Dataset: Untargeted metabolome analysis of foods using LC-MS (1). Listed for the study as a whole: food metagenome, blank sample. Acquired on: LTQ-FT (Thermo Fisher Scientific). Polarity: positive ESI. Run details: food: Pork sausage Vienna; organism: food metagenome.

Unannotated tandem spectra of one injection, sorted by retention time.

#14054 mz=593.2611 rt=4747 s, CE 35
strong (>30%): 308.1611
medium (5-30%): 309.1410

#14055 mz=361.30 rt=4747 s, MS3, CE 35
strong (>30%): 203.2213 269.3032
medium (5-30%): 128.8236 170.9986 187.1921 199.0041 201.2057 213.2321 241.2381 287.3282

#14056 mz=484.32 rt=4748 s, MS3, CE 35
strong (>30%): 287.2730 441.3837
medium (5-30%): 199.1423 208.8813 259.4237 269.2758 455.2387
weak (<5%): 330.3135 386.6609 399.6845

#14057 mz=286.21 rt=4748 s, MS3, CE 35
strong (>30%): 201.1008

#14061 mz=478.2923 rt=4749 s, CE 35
strong (>30%): 337.2915
medium (5-30%): 460.2227

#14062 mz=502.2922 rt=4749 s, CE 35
strong (>30%): 362.2988
medium (5-30%): 361.4386 485.3610

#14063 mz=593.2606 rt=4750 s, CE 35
strong (>30%): 308.1365
medium (5-30%): 309.1774

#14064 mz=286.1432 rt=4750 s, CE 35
strong (>30%): 201.1160 202.0478 203.0329

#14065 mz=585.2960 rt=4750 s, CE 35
strong (>30%): 286.1221
medium (5-30%): 201.1992 300.1865

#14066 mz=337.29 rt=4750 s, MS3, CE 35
strong (>30%): 132.9782 135.0270 137.0991 146.9839 161.1018 163.0878 175.1875 189.1864 245.2296 263.2938

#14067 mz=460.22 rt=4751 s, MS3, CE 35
strong (>30%): 245.2231 263.2491 384.8289 417.0754
medium (5-30%): 205.0532 213.2580 306.4181

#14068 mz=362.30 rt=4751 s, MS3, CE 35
strong (>30%): 203.2595 270.2335
medium (5-30%): 128.9577 132.5486 158.0316 185.1664 200.1035 204.1615 269.2830 288.2845
